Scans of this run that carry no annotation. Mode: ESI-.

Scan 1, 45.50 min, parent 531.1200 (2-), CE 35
173.0952 <14>
192.9510 <8>
205.0712 <8>
220.4195 <8>
230.6565 <6>
241.0518 <6>
243.2577 <21>
254.2564 <6>
275.0371 <6>
277.0441 <71>
281.1387 <76>
287.0754 <7>
289.2798 <5>
309.1985 <14>
337.2711 <24>
361.2990 <10>
367.0328 <100>
369.4996 <5>
385.2303 <15>
387.3600 <65>
388.5582 <13>
417.1609 <14>
430.9812 <6>
439.3270 <8>
445.4171 <5>
459.2752 <9>
469.1051 <5>
470.4283 <5>
487.2221 <82>
498.3564 <9>
499.2672 <23>
511.6022 <14>
512.2176 <5>
513.1840 <17>
647.3130 <6>
725.7339 <7>

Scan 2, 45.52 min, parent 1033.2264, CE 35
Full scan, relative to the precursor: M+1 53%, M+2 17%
301.2880 <9>
463.0519 <8>
473.2096 <11>
500.2903 <10>
764.5929 <11>
792.3047 <38>
794.1224 <12>
834.6921 <19>
878.4221 <13>
983.2921 <55>
989.6178 <12>
999.3821 <18>
1002.7527 <7>
1003.5437 <13>
1004.2023 <16>
1011.8446 <100>
1012.6182 <26>

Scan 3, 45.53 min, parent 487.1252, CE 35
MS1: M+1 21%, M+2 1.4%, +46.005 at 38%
239.0618 <3>
267.0331 <9>
268.0904 <16>
282.0328 <100>
283.0829 <54>
310.1180 <4>
325.1803 <16>
355.2669 <4>
427.2904 <5>
472.2370 <11>

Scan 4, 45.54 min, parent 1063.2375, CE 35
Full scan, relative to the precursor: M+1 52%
530.2410 <31>
793.6362 <23>
841.6237 <11>
918.2787 <54>
920.3898 <65>
962.1079 <100>

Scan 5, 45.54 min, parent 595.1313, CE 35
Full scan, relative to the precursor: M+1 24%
172.9645 <3>
196.9996 <6>
223.2004 <4>
265.0668 <3>
283.1671 <15>
284.1208 <3>
291.1641 <4>
327.1527 <11>
353.1483 <4>
371.0191 <100>
389.1329 <10>
397.1602 <27>
577.0654 <7>

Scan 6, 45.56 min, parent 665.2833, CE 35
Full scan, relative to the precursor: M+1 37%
476.2863 <2>
508.2746 <22>
573.3759 <12>
587.3871 <7>
605.2891 <100>
615.4061 <14>
629.3295 <5>
633.3419 <41>
647.3633 <52>

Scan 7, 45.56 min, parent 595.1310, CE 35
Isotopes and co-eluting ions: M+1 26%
172.9528 <3>
190.9500 <2>
197.0777 <6>
223.0490 <4>
265.1478 <5>
283.1090 <6>
284.1967 <2>
291.1254 <4>
327.1303 <13>
353.2279 <3>
371.0496 <100>
389.1033 <8>
397.1198 <26>
576.8864 <10>

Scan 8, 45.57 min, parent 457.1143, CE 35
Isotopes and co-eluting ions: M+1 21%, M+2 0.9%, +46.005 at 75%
252.0846 <67>
253.0605 <100>
295.1536 <10>
325.1478 <2>
397.1517 <11>

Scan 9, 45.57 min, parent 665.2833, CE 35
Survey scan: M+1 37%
508.3376 <21>
509.3630 <5>
573.3179 <9>
574.3375 <3>
587.3203 <4>
605.3506 <100>
606.3922 <23>
615.3674 <11>
616.3419 <4>
629.3671 <4>
633.3587 <39>
634.3613 <11>
647.2952 <51>
648.2769 <13>

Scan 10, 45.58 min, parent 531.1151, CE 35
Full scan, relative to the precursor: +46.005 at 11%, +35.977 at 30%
161.1944 <4>
172.9464 <6>
180.0863 <6>
181.0662 <3>
191.1352 <8>
205.1268 <3>
231.1418 <5>
232.0362 <3>
249.1891 <15>
263.1567 <3>
275.9780 <11>
277.1500 <24>
281.2191 <53>
292.8308 <6>
309.1311 <6>
315.2714 <3>
323.1347 <10>
332.9933 <5>
337.1031 <25>
341.1246 <7>
366.9985 <100>
381.2006 <4>
385.1389 <29>
387.2515 <16>
413.1102 <4>
425.4799 <16>
455.0091 <6>
485.2708 <6>
487.3259 <87>
493.0052 <4>
494.2142 <8>
495.4045 <7>
498.2224 <4>
499.2408 <16>
512.2530 <16>
513.3116 <22>

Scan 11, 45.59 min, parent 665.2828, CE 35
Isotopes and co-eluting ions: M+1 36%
490.3506 <3>
508.3329 <21>
573.3770 <13>
587.2776 <5>
605.2855 <100>
615.3556 <15>
629.3604 <6>
633.2731 <40>
647.3351 <56>

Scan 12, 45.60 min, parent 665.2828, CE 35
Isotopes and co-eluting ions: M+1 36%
490.2779 <2>
508.3133 <20>
509.4232 <4>
573.3619 <9>
574.3272 <3>
587.3577 <4>
605.3041 <100>
606.3371 <20>
615.3516 <11>
616.3566 <3>
629.2791 <4>
633.3771 <38>
634.3758 <10>
647.3193 <51>
648.3737 <11>

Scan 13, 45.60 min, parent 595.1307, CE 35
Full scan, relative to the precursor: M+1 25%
173.0287 <4>
197.0463 <6>
223.0083 <4>
265.1630 <5>
283.1959 <3>
284.1555 <2>
291.1353 <4>
327.2029 <10>
353.0540 <3>
371.0760 <100>
389.1094 <10>
397.1235 <29>
576.9119 <7>

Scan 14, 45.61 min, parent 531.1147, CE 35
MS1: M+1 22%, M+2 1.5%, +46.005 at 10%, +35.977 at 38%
161.2122 <4>
172.9600 <14>
188.8380 <4>
241.2868 <4>
249.1293 <37>
251.2599 <5>
263.0014 <9>
265.8047 <13>
267.0224 <13>
281.1889 <42>
289.0084 <7>
293.2257 <6>
308.9232 <4>
327.3027 <7>
337.0182 <64>
341.4032 <10>
367.0732 <100>
369.3934 <29>
385.2217 <11>
387.3202 <39>
411.3102 <5>
415.1686 <5>
435.2907 <4>
468.1005 <3>
471.2636 <4>
474.2555 <4>
485.3758 <5>
486.7501 <6>
487.3997 <58>
488.3238 <20>
489.2329 <3>
495.2250 <5>
499.2828 <28>
501.4211 <7>
512.3443 <37>
513.3120 <58>

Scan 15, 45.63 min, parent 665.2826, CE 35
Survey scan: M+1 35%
476.3583 <3>
508.2918 <23>
573.3040 <14>
587.3051 <6>
597.4539 <3>
605.3130 <100>
615.3257 <15>
629.3864 <5>
633.3151 <43>
647.3582 <55>

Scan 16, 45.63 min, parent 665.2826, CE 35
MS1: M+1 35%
476.3030 <2>
508.3228 <21>
509.4166 <4>
573.3757 <9>
574.3562 <3>
587.3138 <4>
605.3444 <100>
606.3034 <23>
615.3761 <11>
616.3773 <4>
629.2957 <4>
633.3539 <38>
634.3367 <11>
647.2597 <50>
648.3727 <13>

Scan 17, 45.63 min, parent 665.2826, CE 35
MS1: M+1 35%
508.2628 <4>
509.3131 <13>
510.3203 <19>
574.4092 <5>
575.3777 <11>
587.9582 <3>
589.2407 <6>
605.4352 <13>
606.3614 <46>
607.3336 <100>
616.4160 <6>
617.3532 <15>
631.4083 <5>
633.5134 <2>
634.3481 <15>
635.3597 <48>
648.5099 <29>
649.3464 <57>

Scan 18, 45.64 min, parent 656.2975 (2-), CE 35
328.2647 <7>
349.3658 <9>
350.3259 <9>
356.3056 <2>
363.4739 <4>
370.0107 <10>
417.9410 <3>
457.1201 <5>
492.0585 <5>
493.7070 <4>
511.5526 <2>
560.3405 <3>
566.1448 <2>
570.0651 <100>
571.1053 <2>
582.1672 <5>
584.9911 <3>
595.6036 <8>
597.4117 <2>
610.2930 <5>
611.7015 <6>
612.3691 <4>
613.4782 <8>
620.0204 <10>
625.1816 <8>
633.3089 <43>
635.0685 <12>
638.0775 <6>
1105.5012 <8>
1106.2170 <4>

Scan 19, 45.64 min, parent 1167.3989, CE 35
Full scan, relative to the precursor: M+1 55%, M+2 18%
603.6134 <45>
656.4591 <19>
701.2694 <17>
717.9547 <14>
936.4271 <23>
949.8694 <10>
991.3926 <100>
1006.4717 <46>
1007.2720 <41>
1013.6617 <20>
1059.4753 <22>
1106.5587 <28>
1122.4949 <94>
1132.2913 <41>
1134.3497 <36>
1135.3840 <94>
1148.9214 <53>

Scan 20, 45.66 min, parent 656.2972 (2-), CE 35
295.2798 <2>
349.1383 <3>
350.2875 <2>
391.2120 <2>
412.1815 <3>
414.2543 <6>
417.9438 <11>
431.3448 <3>
479.1085 <4>
552.7827 <3>
568.5046 <4>
569.5099 <6>
570.1389 <83>
612.0027 <22>
613.7651 <8>
614.6620 <5>
618.0290 <7>
620.0206 <4>
624.5367 <3>
625.5277 <5>
626.2973 <2>
633.3454 <100>
634.8261 <6>
636.3620 <5>
645.9197 <3>
646.7589 <4>
1091.4468 <4>

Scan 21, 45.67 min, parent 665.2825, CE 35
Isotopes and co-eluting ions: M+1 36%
478.2963 <2>
508.1461 <3>
509.2863 <13>
510.3693 <17>
574.2919 <5>
575.4040 <12>
588.3248 <2>
589.3098 <4>
599.3847 <2>
605.3781 <12>
606.3677 <43>
607.3320 <100>
616.2947 <5>
617.2959 <13>
631.3111 <6>
634.3433 <16>
635.3230 <44>
647.4339 <3>
648.3588 <21>
649.3076 <55>

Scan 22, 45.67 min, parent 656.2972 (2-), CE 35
569.9854 <3>
633.3893 <100>

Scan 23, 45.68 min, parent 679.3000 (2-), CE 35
273.1006 <7>
317.1154 <16>
335.0853 <81>
393.1653 <3>
462.4760 <4>
483.4451 <5>
517.0547 <4>
524.4132 <3>
526.9128 <10>
543.1461 <6>
545.2762 <3>
555.4290 <4>
567.2460 <8>
585.3278 <16>
587.8210 <7>
591.2256 <5>
599.2015 <13>
603.2149 <25>
603.9324 <4>
605.2766 <5>
607.1944 <6>
615.0870 <5>
617.3417 <6>
619.4083 <49>
620.4724 <4>
629.1940 <9>
633.1040 <29>
634.0206 <5>
635.2387 <14>
643.4551 <6>
647.3501 <100>
649.3631 <4>
661.3228 <66>
663.2956 <6>
1268.5856 <9>
1270.6859 <3>

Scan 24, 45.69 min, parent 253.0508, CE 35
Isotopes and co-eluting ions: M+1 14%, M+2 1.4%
96.9360 <5>
143.0432 <3>
146.9693 <3>
160.1686 <3>
169.0495 <7>
178.9483 <3>
180.0805 <4>
183.1320 <4>
195.1820 <6>
196.0436 <11>
197.0903 <57>
207.0871 <2>
208.0952 <27>
209.0897 <81>
210.0761 <23>
211.0802 <23>
214.8771 <5>
223.1045 <9>
224.0640 <96>
225.1942 <100>
226.0604 <22>
230.9158 <2>
235.0291 <8>
237.1385 <2>

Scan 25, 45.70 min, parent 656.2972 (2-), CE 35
552.9515 <3>
570.0568 <4>
633.3510 <100>
634.5444 <3>
1105.5063 <6>

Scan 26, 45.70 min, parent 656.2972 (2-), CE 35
633.3701 <100>
1105.5538 <3>

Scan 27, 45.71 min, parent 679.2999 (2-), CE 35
229.2739 <8>
273.2255 <19>
275.3302 <8>
287.9743 <3>
317.2826 <6>
335.1212 <100>
366.9981 <5>
457.2631 <7>
459.2186 <5>
470.3901 <3>
480.7106 <4>
535.3353 <4>
553.4478 <5>
560.1830 <5>
585.2708 <9>
587.4276 <6>
588.2963 <4>
603.2527 <8>
604.2675 <5>
604.9798 <7>
615.1302 <8>
616.1057 <3>
619.3024 <54>
629.1636 <18>
633.1573 <17>
633.8705 <4>
635.1895 <29>
637.2023 <4>
639.9699 <5>
647.2274 <77>
649.1946 <9>
655.7399 <3>
661.3050 <31>
840.6440 <4>
1160.9442 <7>
1268.8512 <5>

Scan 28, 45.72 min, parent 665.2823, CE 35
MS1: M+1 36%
509.2870 <9>
510.3026 <17>
574.3748 <3>
575.4080 <11>
589.3676 <6>
605.2540 <5>
606.4359 <21>
607.3865 <100>
616.7328 <4>
617.4561 <12>
631.3743 <7>
635.2723 <53>
649.2686 <68>

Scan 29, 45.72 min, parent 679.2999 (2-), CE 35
243.0668 <2>
245.2591 <4>
255.0962 <6>
273.1942 <16>
317.1779 <7>
335.2426 <100>
343.4838 <3>
344.4102 <3>
434.6535 <4>
448.0833 <6>
455.1127 <3>
476.0982 <5>
482.5356 <4>
483.3944 <2>
490.9133 <3>
517.4305 <3>
585.3253 <4>
589.1046 <6>
599.7037 <3>
603.2302 <10>
605.2936 <6>
607.4100 <11>
617.4604 <4>
619.2769 <30>
628.9141 <3>
629.6097 <6>
630.7935 <7>
631.8116 <2>
633.1883 <11>
635.2552 <15>
643.8146 <10>
647.4030 <63>
649.5485 <6>
661.2175 <51>
662.1326 <10>
841.7646 <15>

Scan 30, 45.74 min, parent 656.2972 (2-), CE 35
633.3940 <100>
1105.6379 <3>

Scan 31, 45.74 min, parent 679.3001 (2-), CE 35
213.0264 <4>
255.3026 <4>
273.1386 <12>
316.9968 <6>
320.3629 <5>
329.4369 <5>
335.1867 <100>
355.5162 <8>
361.1445 <5>
409.1970 <6>
425.3435 <5>
454.8802 <5>
499.6896 <11>
545.1906 <5>
548.8958 <4>
552.9449 <4>
579.1669 <7>
585.3352 <19>
587.2957 <11>
603.3607 <15>
607.3122 <10>
617.3455 <7>
619.3072 <18>
629.5004 <8>
633.1369 <11>
633.8867 <4>
635.3045 <19>
647.4348 <66>
649.4526 <9>
655.9903 <16>
661.1057 <75>
661.7839 <7>
811.6046 <6>
840.4435 <6>
1268.7429 <18>
1270.6505 <6>

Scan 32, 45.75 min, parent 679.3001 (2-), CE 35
229.2654 <6>
273.1614 <5>
289.1024 <3>
317.1653 <15>
335.2218 <100>
419.1689 <3>
433.3557 <3>
436.2158 <3>
437.1083 <4>
455.1376 <4>
543.5003 <6>
547.3356 <4>
549.3929 <7>
575.5611 <7>
585.1713 <5>
587.3816 <4>
589.2585 <3>
595.2131 <3>
603.5351 <12>
604.9079 <7>
607.2387 <3>
615.0600 <5>
617.6063 <5>
618.7079 <8>
619.4136 <21>
621.1844 <5>
629.2962 <11>
633.1066 <14>
635.2742 <44>
636.1667 <4>
638.1086 <3>
643.0924 <4>
647.4091 <58>
652.6034 <7>
661.2614 <50>
1198.7101 <8>

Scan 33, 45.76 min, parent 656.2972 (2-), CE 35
633.7889 <100>
1106.4810 <3>

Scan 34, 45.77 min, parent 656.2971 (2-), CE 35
633.7061 <100>

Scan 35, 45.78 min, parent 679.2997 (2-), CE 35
197.4325 <3>
273.1169 <17>
317.1622 <7>
335.1538 <100>
335.8936 <3>
411.2493 <3>
439.1196 <3>
445.1828 <3>
464.1974 <4>
475.4279 <3>
478.0085 <3>
517.1776 <6>
522.2170 <3>
543.3825 <2>
585.3325 <3>
598.7510 <6>
603.3835 <15>
604.2513 <3>
607.3096 <3>
615.1459 <5>
617.4086 <3>
619.2501 <27>
629.1210 <8>
632.9360 <12>
634.6297 <5>
635.4534 <22>
641.4085 <3>
642.2472 <3>
644.4902 <5>
647.2311 <79>
648.1515 <6>
649.3528 <4>
661.2628 <19>
662.3317 <18>
842.3090 <6>
1269.5613 <4>

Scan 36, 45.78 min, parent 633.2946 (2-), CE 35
417.3299 <2>
453.4033 <3>
477.3349 <5>
552.4871 <100>
615.4216 <3>
907.5000 <3>
925.4653 <5>
973.5389 <11>
974.7602 <4>
1087.5757 <7>
1088.6028 <3>
1105.5448 <93>
1106.5857 <36>

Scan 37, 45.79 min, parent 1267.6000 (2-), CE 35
455.4687 <4>
473.5070 <6>
541.4788 <6>
551.7825 <2>
587.4967 <14>
605.4698 <8>
631.3838 <6>
673.4482 <18>
719.4763 <11>
737.3911 <3>
749.0109 <4>
749.6190 <12>
763.4673 <15>
765.4335 <2>
767.4940 <10>
835.5624 <33>
849.5509 <4>
881.4347 <20>
899.5248 <5>
907.3873 <55>
925.5111 <100>
943.6133 <5>
1025.7078 <3>
1043.5070 <30>
1061.6567 <5>
1087.4919 <9>
1105.6515 <34>
1107.0039 <2>
1205.5443 <45>
1231.5157 <2>
1249.4916 <53>
1972.1903 <3>

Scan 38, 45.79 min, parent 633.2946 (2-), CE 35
486.3735 <2>
552.3646 <93>
553.0510 <46>
602.7219 <2>
615.3845 <5>
907.4741 <3>
925.5086 <4>
973.5503 <12>
974.5364 <12>
1087.6213 <7>
1105.5500 <100>
1106.5776 <55>
1107.6533 <12>

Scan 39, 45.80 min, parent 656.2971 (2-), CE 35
633.7293 <100>
1106.5984 <2>

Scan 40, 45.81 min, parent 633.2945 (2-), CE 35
477.2983 <4>
486.2069 <3>
552.4810 <87>
615.3353 <7>
907.3964 <3>
925.4875 <2>
973.6213 <13>
974.7433 <7>
1087.4968 <6>
1105.5381 <100>
1106.5431 <36>

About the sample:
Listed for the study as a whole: food metagenome, blank sample
Instrument: LTQ-FT (Thermo Fisher Scientific)
Run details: food: Tofu; organism: food metagenome
Study: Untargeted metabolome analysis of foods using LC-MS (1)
